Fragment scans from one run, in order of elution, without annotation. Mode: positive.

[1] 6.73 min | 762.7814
86.0983	30
125.0006	69
184.0742	999
185.0768	550
186.0784	300
760.1464	134

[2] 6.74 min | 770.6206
125.0007	21
184.0743	999
185.0773	178
186.0790	65
629.5368	24
760.5787	236
761.5862	465
762.5894	429
763.5945	151
768.1279	35

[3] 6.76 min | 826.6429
184.0742	127
768.5851	999
826.6389	255

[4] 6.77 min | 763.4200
125.0014	29
184.0747	999
185.0776	422
186.0788	305
187.0821	38
761.1482	64

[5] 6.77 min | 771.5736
125.0009	23
184.0743	999
185.0772	162
577.5169	21
599.4973	77
723.4917	110
760.5835	616
761.5921	74
769.1332	42

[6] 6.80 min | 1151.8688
184.0726	86
599.4976	26
723.4868	76
760.5780	908
761.5869	429
762.6081	22
782.5593	999
783.5698	482
784.5766	41
1151.8579	418

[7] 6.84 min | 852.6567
184.0729	113
794.6031	999
852.6542	156

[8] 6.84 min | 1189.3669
184.0741	88
758.5594	43
760.5820	392
761.5897	137
762.5950	35
770.5952	40
770.6201	45
771.5824	47
771.6155	69
782.5658	469
783.5406	44
783.5692	116
784.5640	52
784.6122	40
786.5917	453
787.5914	132
795.5944	70
798.6070	37
806.5649	37
808.5763	505
809.5743	154
810.5962	293
811.6031	141
832.5798	435
833.5867	83
834.5888	85
835.5891	54
1189.3663	999

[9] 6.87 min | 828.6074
184.0728	187
770.6009	270
810.5938	9
811.5951	11
828.6119	999

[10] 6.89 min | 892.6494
184.0740	105
810.5913	21
834.5974	999

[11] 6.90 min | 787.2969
86.0984	38
125.0007	92
184.0739	999
184.8510	26
184.9635	58
185.0763	267
524.3701	28
525.3719	30
785.0811	124

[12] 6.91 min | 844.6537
184.0741	131
786.5974	999
844.6494	158

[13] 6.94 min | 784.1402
125.0010	27
184.0742	999
185.0777	56
758.5637	20
762.5830	22
782.5710	31

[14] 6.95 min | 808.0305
146.9828	30
184.0735	553
185.0778	55
603.5271	75
625.5162	242
749.5078	338
786.5970	827
787.5981	999
788.5999	417

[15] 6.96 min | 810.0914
125.0001	35
184.0738	999
626.5171	24
750.5113	37
786.6041	24
787.5941	27
807.9899	56
808.5800	39

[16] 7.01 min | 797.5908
125.0006	21
184.0739	940
185.0769	105
603.5352	27
625.5166	117
749.5104	148
786.6002	999
787.6060	92
795.0673	38

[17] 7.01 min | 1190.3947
184.0731	64
749.5098	72
774.6006	30
786.5991	869
787.6006	185
788.6098	42
808.5797	999
809.5850	135

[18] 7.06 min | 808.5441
146.9815	82
184.0734	162
603.5339	201
625.5157	734
749.5087	999
805.9955	65

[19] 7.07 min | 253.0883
59.0637	375
88.9378	23
114.9527	22
116.9691	643
134.9800	58
152.9902	23
195.0368	999
253.0892	101

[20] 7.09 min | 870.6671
184.0744	103
812.6135	999
870.6659	165

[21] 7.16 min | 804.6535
184.0742	145
253.0900	21
746.6047	999
804.6549	154

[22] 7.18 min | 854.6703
184.0739	102
795.6063	24
796.6168	999
854.6602	223

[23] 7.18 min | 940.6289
184.0734	119
195.0364	30
371.0532	44
389.0652	56
746.6046	999
940.6303	320

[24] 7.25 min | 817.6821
184.0736	362
758.5037	34
758.5388	29
759.5547	87
759.6322	999
817.6757	610

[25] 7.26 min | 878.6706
184.0747	100
820.6161	999
878.6622	168

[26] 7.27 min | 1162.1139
59.0621	43
184.0754	46
523.6102	32
574.5135	139
608.5969	28
610.5844	999
611.0383	21
611.1237	28
612.3699	28
742.5608	23
760.6120	31
760.6694	47
762.6033	164
763.5956	47
763.6224	85
772.6142	24
781.0872	24
781.5882	24
782.5532	32
784.5626	47
784.5912	40
785.5665	24
785.6161	119
788.6391	24
796.6037	40
807.5981	36
812.6207	32

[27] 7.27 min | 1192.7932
259.1668	117
534.5453	29
535.5240	25
552.5378	19
553.5235	16
762.6022	18
763.5964	48
781.6190	40
784.5573	15
784.6011	66
785.5979	34
788.6193	30
810.5782	15
818.5943	55
834.5814	19
835.6249	15
841.5428	19
989.5701	21
1007.5749	53
1007.6104	34
1063.6069	28
1063.6503	70
1063.6830	13
1063.7313	13
1119.7101	120
1175.7582	64
1175.7941	27
1192.7938	999

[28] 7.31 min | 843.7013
184.0740	193
785.6486	999
843.7007	147

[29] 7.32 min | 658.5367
95.0902	22
119.0924	24
159.1154	26
177.1643	21
203.1805	77
269.2269	58
285.2202	26
287.2390	150
337.2721	999
339.2881	158
341.3138	63
342.3121	117
343.3165	46
355.2851	41
356.2899	45
357.3055	21
359.2699	31
361.2720	175
459.2736	28
605.5430	265
623.4921	208
623.5444	748
623.5803	148
641.5114	476
641.5916	81
658.5358	989

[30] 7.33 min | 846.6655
184.0736	125
788.6111	999
846.6572	200

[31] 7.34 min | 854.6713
184.0739	123
796.6187	999
854.6706	171

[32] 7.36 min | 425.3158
55.0559	7
67.0548	8
86.0996	20
109.1020	8
118.9151	6
118.9256	12
136.9311	22
162.9479	185
163.9568	10
180.9579	35
184.0708	23
184.0844	8
222.0228	65
239.1539	9
240.0328	30
262.2508	114
263.2656	13
264.2649	37
306.1965	14
307.2074	48
395.7839	18
404.3289	16
416.3067	145
416.8039	12
425.3123	999

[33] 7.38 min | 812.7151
86.0982	26
125.0004	64
184.0735	999
184.9620	29
185.0759	348
794.6565	165
810.0629	111

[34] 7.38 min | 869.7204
184.0739	182
811.6656	999
869.7158	143

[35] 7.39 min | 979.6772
184.0733	145
785.6536	999
979.6786	173

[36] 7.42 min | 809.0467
146.9812	50
184.0738	476
185.0786	33
605.5339	28
624.5714	249
625.5085	103
625.5670	628
626.5307	54
626.5701	40
626.5950	30
627.5256	45
650.5640	30
667.5805	40
668.5573	28
748.5455	121
748.5712	97
749.5613	999
750.5363	58
750.5724	136
751.5116	55
751.5404	30
774.5839	36
782.6198	38
784.5825	145
785.6163	39
786.6190	26
788.6149	46
806.5612	42

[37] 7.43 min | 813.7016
124.9999	29
184.0736	999
185.0764	335
186.0778	115
795.6573	75
811.0587	54

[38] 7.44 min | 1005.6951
184.0722	134
811.5833	59
811.6645	999
1005.6854	264

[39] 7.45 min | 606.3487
193.0414	57
213.1647	63
214.1681	62
215.1428	149
216.1452	114
223.0519	351
224.0544	174
241.0621	94
243.1735	61
244.1783	73
271.2061	304
272.2085	395
279.1150	999
280.1187	809
297.1243	147
298.1299	138
335.1770	676
336.1807	906
343.0872	117
344.0891	97
361.0968	70
362.0981	58
438.1324	66
493.1893	64
494.1919	216
549.2519	65
550.2523	336
604.3727	95

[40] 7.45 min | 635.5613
261.2215	23
335.2568	61
336.2635	67
337.2726	107
338.2769	140
339.2901	114
340.2932	160
600.5029	999
618.5143	460

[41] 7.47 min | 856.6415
184.0733	184
796.6382	84
797.6165	27
798.6329	999
856.6418	974

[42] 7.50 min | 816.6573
184.0729	946
185.0760	160
186.0779	69
758.5663	999
814.0062	35

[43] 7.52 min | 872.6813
184.0737	107
814.6297	999
872.6686	320

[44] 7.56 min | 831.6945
184.0733	213
773.6493	254
813.6820	8
829.0142	8
831.6835	999

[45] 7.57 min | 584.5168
195.0351	35
285.2444	92
311.2542	97
313.2729	163
339.2878	95
371.2234	45
372.0524	45
549.4835	999
567.4819	32
584.5215	189

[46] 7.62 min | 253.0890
59.0632	431
88.9380	27
114.9528	29
116.9684	718
134.9785	67
152.9890	26
195.0364	999
253.0892	120

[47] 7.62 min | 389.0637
116.9685	291
134.9787	41
195.0363	999
371.0534	203
389.0667	69

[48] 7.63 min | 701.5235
59.0639	999
184.0736	579
195.0382	243
213.1181	102
342.0317	64
372.1128	134
428.2883	72
428.3482	108
483.3622	153
496.4452	155
538.4698	81
538.5059	162
579.5444	126
581.5315	294
581.5531	294
602.4036	43
603.5063	442
603.5516	585
607.4645	43
641.3488	132
643.6419	44
666.5536	45
666.5919	210
666.6210	90
684.5219	182
684.5901	46

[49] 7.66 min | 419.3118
71.0903	26
86.0975	19
91.0588	21
109.1034	12
136.9304	23
149.0233	114
162.9495	137
167.0289	14
180.9566	19
184.0713	23
195.0328	68
222.0160	52
225.1711	12
250.2561	18
262.2487	120
275.1743	14
288.1982	23
299.0070	12
314.9887	139
362.4035	40
384.3142	16
384.3349	22
392.3195	22
402.3315	50
404.3013	22
410.2812	17
410.3050	153
419.3142	999

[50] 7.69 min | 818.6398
184.0734	112
633.5804	36
759.5188	35
760.5793	655
799.6498	14
815.7086	15
818.6334	999

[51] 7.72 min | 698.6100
59.0634	79
291.2812	88
311.3250	182
383.3332	999
425.3168	692
453.3553	55
509.4745	116
681.4653	202
681.5446	269

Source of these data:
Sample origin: Homo sapiens
Clinical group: healthy control
Material: fasted plasma
Method: positive mode QTOF
Title: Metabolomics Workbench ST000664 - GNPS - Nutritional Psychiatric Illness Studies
